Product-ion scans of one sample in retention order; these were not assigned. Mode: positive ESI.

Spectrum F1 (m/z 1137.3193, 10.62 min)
- LARGE, > 40 %: 1137.324
- MEDIUM, 10–40 %: 355.070,371.102,445.122,429.088,281.053,341.020
- SMALL, ≤ 10 %: 267.000,503.113,221.091,297.084

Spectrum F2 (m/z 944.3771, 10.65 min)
- LARGE, > 40 %: 944.363
- MEDIUM, 10–40 %: 640.919,641.925
- SMALL, ≤ 10 %: 639.922,608.854,609.843,642.932,639.899,641.956,645.944,643.946,644.962,643.919,638.897,607.866,607.888,281.043,609.868,642.951,607.842,551.497

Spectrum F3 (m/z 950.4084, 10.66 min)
- LARGE, > 40 %: 950.409,645.948
- MEDIUM, 10–40 %: 613.893
- SMALL, ≤ 10 %: 644.940,646.953,614.894,612.884

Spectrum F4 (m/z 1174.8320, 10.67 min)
- LARGE, > 40 %: 1174.830
- MEDIUM, 10–40 %: 355.070,371.101,429.089,445.119
- SMALL, ≤ 10 %: 281.051,341.016,372.107,356.073,503.106,446.119,342.022,430.089,282.052,445.099,295.106,223.064,267.003,207.030,221.088,427.729,504.114,519.143,373.100,326.954,265.017

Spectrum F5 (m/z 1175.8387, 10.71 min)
- LARGE, > 40 %: 1175.840
- MEDIUM, 10–40 %: 355.068,371.099
- SMALL, ≤ 10 %: 429.091,1121.803,341.023,281.056,445.120,297.082,372.099,446.115,282.044,356.087,341.004,372.084,579.542,356.068,430.079,266.993

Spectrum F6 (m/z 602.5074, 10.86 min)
- LARGE, > 40 %: 602.515
- MEDIUM, 10–40 %: 88.110
- SMALL, ≤ 10 %: 525.205,102.126

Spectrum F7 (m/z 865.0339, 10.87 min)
- LARGE, > 40 %: 579.534
- SMALL, ≤ 10 %: 253.252

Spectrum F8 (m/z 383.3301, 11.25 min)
- LARGE, > 40 %: 383.331
- SMALL, ≤ 10 %: 322.993,301.214,271.154,323.225,323.021,301.139,88.113,296.173,102.129,165.089,322.969,262.978,256.970

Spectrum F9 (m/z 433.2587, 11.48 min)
- LARGE, > 40 %: 433.255
- MEDIUM, 10–40 %: 268.997
- SMALL, ≤ 10 %: 345.058,263.053,350.981,414.951,186.996,328.918,373.016,104.996,88.114,270.863

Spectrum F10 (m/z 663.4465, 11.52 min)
- LARGE, > 40 %: 562.402,576.426,607.385,495.269,551.324
- MEDIUM, 10–40 %: 439.214,327.080,607.416,646.350,603.192,576.393,551.347,495.258,439.203
- SMALL, ≤ 10 %: 102.132,383.145,102.127,383.116,273.107

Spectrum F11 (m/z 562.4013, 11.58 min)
- LARGE, > 40 %: 562.403
- MEDIUM, 10–40 %: 88.114
- SMALL, ≤ 10 %: 504.192

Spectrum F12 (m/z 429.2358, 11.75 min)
- LARGE, > 40 %: 429.241
- MEDIUM, 10–40 %: 371.154
- SMALL, ≤ 10 %: 102.128,258.989

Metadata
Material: lipid standards
Method: QTOF positive mode
Run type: standard
Project: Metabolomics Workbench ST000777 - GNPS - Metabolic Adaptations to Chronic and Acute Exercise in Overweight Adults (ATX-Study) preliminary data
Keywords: Metabolomics Workbench, ST000777, MS analysis
